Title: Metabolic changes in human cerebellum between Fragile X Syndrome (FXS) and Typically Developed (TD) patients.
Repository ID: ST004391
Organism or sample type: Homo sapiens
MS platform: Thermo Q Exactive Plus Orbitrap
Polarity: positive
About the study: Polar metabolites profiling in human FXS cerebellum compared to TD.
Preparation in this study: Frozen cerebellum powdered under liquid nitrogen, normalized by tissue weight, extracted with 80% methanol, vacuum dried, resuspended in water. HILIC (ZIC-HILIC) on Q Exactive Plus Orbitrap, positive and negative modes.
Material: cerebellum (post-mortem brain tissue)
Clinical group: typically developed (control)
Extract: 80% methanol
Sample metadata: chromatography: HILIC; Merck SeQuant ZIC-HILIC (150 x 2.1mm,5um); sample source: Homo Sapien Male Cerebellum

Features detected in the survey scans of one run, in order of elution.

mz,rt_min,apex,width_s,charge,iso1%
166.123,11.72,2.3e4,17,-,-
766.699,11.75,4.6e4,28,-,-
137.946,11.75,3.4e4,108,-,-
399.250,11.75,2.3e4,67,-,-
357.249,11.75,2.2e4,7,-,-
710.363,11.77,4.5e4,22,-,-
278.898,11.77,3.7e4,108,-,-
336.882,11.77,2.7e4,32,-,-
159.149,11.77,2.5e4,15,-,-
139.087,11.77,2.4e4,9,-,-
154.923,11.80,4.5e4,67,-,-
239.128,11.80,2.5e4,15,-,-
174.112,11.80,2.3e4,13,-,-
124.087,11.82,5.5e4,35,-,-
230.139,11.82,2.7e4,10,-,-
212.957,11.82,2.5e4,44,-,-
256.263,11.84,2.4e4,22,-,-
251.201,11.84,2.4e4,12,-,-
271.226,11.84,2.3e4,9,-,-
302.196,11.84,2.2e4,9,-,-
238.936,11.84,2.1e4,23,-,-
212.105,11.87,4.2e4,13,-,-
136.087,11.87,3.3e4,276,-,-
84.045,11.87,2.5e4,10,-,-
224.958,11.89,2.8e4,49,-,-
208.133,11.89,2.6e4,26,-,-
255.195,11.89,2.2e4,25,-,-
211.169,11.89,2.2e4,32,-,-
115.081,11.92,5.0e4,22,-,-
766.775,11.92,3.8e4,15,-,-
830.253,11.94,2.8e4,12,-,-
158.992,11.94,2.5e4,29,-,-
131.082,11.94,2.0e4,29,-,-
246.181,11.96,7.1e4,17,-,-
88.079,11.96,3.7e4,9,-,-
115.095,11.96,2.9e4,31,-,-
239.106,11.96,2.9e4,32,-,-
137.025,11.96,2.8e4,52,-,-
97.040,11.96,2.6e4,16,-,-
195.138,11.96,2.5e4,23,-,-
536.165,11.96,2.3e4,13,-,-
187.108,11.96,2.2e4,7,-,-
141.051,11.96,2.2e4,30,-,-
120.102,11.96,2.2e4,38,-,-
183.186,11.96,1.9e4,13,-,-
755.049,11.99,3.4e4,13,-,-
399.250,11.99,2.8e4,28,-,-
216.160,11.99,2.3e4,25,-,-
711.865,11.99,1.9e4,13,-,-
769.057,12.01,3.5e4,10,-,-
710.077,12.01,3.0e4,10,-,-
169.097,12.01,2.8e4,29,-,-
228.123,12.01,2.4e4,76,-,-
213.123,12.01,2.0e4,13,-,-
182.118,12.04,2.6e4,20,-,-
150.991,12.06,3.0e4,52,-,-
200.863,12.06,2.7e4,25,-,-
214.981,12.06,2.4e4,32,-,-
143.154,12.06,1.8e4,22,-,-
745.043,12.09,6.1e4,9,-,-
136.112,12.09,3.3e4,114,-,-
167.082,12.09,3.2e4,20,-,-
285.181,12.09,3.1e4,15,-,-
78.956,12.09,3.1e4,117,-,-
136.912,12.09,2.3e4,38,-,-
229.236,12.09,2.3e4,36,-,-
444.332,12.09,2.1e4,10,-,-
165.102,12.09,1.9e4,9,-,-
126.066,12.11,2.5e4,41,-,-
96.064,12.11,2.2e4,26,-,-
120.089,12.11,1.9e4,19,-,-
744.495,12.13,4.5e4,28,-,-
294.227,12.13,2.8e4,45,-,-
173.165,12.13,2.6e4,36,-,-
209.154,12.13,2.6e4,41,-,-
166.065,12.13,1.9e4,9,-,-
154.913,12.16,3.1e4,33,-,-
744.951,12.16,2.9e4,15,-,-
122.007,12.16,2.5e4,33,-,-
308.280,12.16,2.0e4,29,-,-
132.077,12.18,9.7e4,6,-,-
212.106,12.18,4.8e4,15,-,-
766.698,12.18,4.0e4,17,-,-
220.894,12.18,2.8e4,39,-,-
199.133,12.18,2.7e4,25,-,-
300.906,12.18,2.6e4,54,-,-
74.103,12.18,2.2e4,9,-,-
325.143,12.18,1.9e4,9,-,-
744.589,12.21,7.7e4,13,-,-
744.860,12.21,5.3e4,22,-,-
195.088,12.21,2.8e4,13,-,-
171.142,12.21,2.6e4,23,-,-
197.154,12.21,2.5e4,45,-,-
84.045,12.21,2.2e4,22,-,-
97.065,12.21,2.2e4,12,-,-
201.976,12.23,3.7e4,106,-,-
184.889,12.23,3.2e4,44,-,-
226.994,12.23,3.1e4,52,-,-
239.128,12.23,2.4e4,16,-,-
122.077,12.23,2.0e4,22,-,-
744.770,12.26,9.1e4,10,-,-
212.087,12.26,5.6e4,10,-,-
134.081,12.26,5.4e4,61,-,-
124.041,12.26,4.4e4,9,-,-
219.174,12.26,3.1e4,39,-,-
169.086,12.26,2.5e4,6,-,-
336.311,12.26,2.3e4,26,-,-
87.045,12.26,2.1e4,25,-,-
184.181,12.26,2.1e4,26,-,-
300.253,12.26,1.8e4,7,-,-
255.097,12.28,1.5e5,25,-,-
285.200,12.28,2.7e4,9,-,-
144.066,12.28,2.4e4,23,-,-
149.096,12.28,2.3e4,25,-,-
183.149,12.28,2.3e4,41,-,-
216.160,12.28,2.1e4,12,-,-
140.996,12.28,2.0e4,9,-,-
238.936,12.28,2.0e4,15,-,-
155.107,12.30,3.5e4,201,-,-
141.102,12.30,3.0e4,49,-,-
685.202,12.30,2.5e4,10,-,-
230.139,12.30,2.1e4,12,-,-
182.118,12.30,1.7e4,7,-,-
192.138,12.33,3.1e4,102,-,-
160.116,12.33,3.1e4,42,-,-
124.112,12.33,2.4e4,25,-,-
184.133,12.33,2.3e4,33,-,-
157.097,12.33,2.1e4,7,-,-
258.206,12.33,2.0e4,23,-,-
89.073,12.35,2.8e4,29,-,-
138.074,12.38,7.9e4,20,-,-
766.775,12.38,3.0e4,20,-,-
153.102,12.38,2.8e4,71,-,-
168.102,12.38,2.5e4,87,-,-
753.517,12.38,2.3e4,35,-,-
134.081,12.40,4.9e4,13,-,-
117.066,12.40,2.9e4,106,-,-
107.049,12.40,2.8e4,38,-,-
159.149,12.40,2.6e4,44,-,-
560.470,12.40,1.9e4,13,-,-
311.036,12.42,3.1e4,19,-,-
124.076,12.42,2.7e4,119,-,-
164.107,12.42,2.7e4,73,-,-
208.133,12.42,2.6e4,10,-,-
212.081,12.42,2.6e4,15,-,-
212.084,12.45,7.7e4,99,-,-
192.106,12.45,5.3e4,16,-,-
94.066,12.45,3.4e4,83,-,-
140.082,12.45,2.8e4,36,-,-
174.112,12.45,2.7e4,26,-,-
190.050,12.45,2.5e4,22,-,-
420.332,12.45,2.4e4,71,-,-
174.149,12.45,2.3e4,15,-,-
342.950,12.45,2.2e4,12,-,-
83.050,12.45,2.1e4,30,-,-
243.025,12.47,7.7e4,19,-,-
146.165,12.47,6.5e4,28,-,-
191.023,12.47,5.6e4,17,-,-
225.014,12.47,5.5e4,23,-,-
445.165,12.47,4.1e4,16,-,-
254.147,12.47,3.7e4,12,-,-
381.079,12.47,3.4e4,20,-,-
136.076,12.47,2.4e4,15,-,-
258.170,12.47,2.4e4,36,-,-
418.379,12.47,2.3e4,9,-,-
180.138,12.47,2.3e4,29,-,-
285.181,12.47,2.1e4,7,-,-
166.123,12.47,2.1e4,20,-,-
105.074,12.47,2.0e4,17,-,-
115.095,12.47,2.0e4,13,-,-
244.059,12.50,2.4e5,19,-,-
365.105,12.50,5.7e4,28,-,-
351.133,12.50,5.5e4,10,-,-
231.069,12.50,4.5e4,23,-,-
308.997,12.50,4.5e4,15,-,-
443.253,12.50,3.4e4,7,-,-
286.958,12.50,2.7e4,17,-,-
100.040,12.50,2.7e4,54,-,-
373.115,12.50,2.5e4,7,-,-
353.207,12.50,2.5e4,29,-,-
123.080,12.50,2.1e4,6,-,-
98.060,12.50,2.1e4,25,-,-
195.088,12.50,2.1e4,10,-,-
189.081,12.50,1.9e4,13,-,-
148.110,12.52,6.9e4,16,-,-
207.051,12.52,6.0e4,20,-,-
245.057,12.52,5.9e4,15,-,-
371.120,12.52,5.7e4,13,-,-
74.095,12.52,5.5e4,57,-,-
185.069,12.52,5.1e4,10,-,-
359.164,12.52,3.8e4,12,-,-
247.043,12.52,3.4e4,17,-,-
210.109,12.52,3.1e4,16,-,-
245.020,12.52,2.7e4,16,-,-
200.069,12.52,2.6e4,12,-,-
81.070,12.52,2.1e4,13,-,-
333.169,12.55,1.6e5,19,-,-
349.138,12.55,1.0e5,15,-,-
218.186,12.55,5.7e4,17,-,-
322.991,12.55,4.0e4,22,-,-
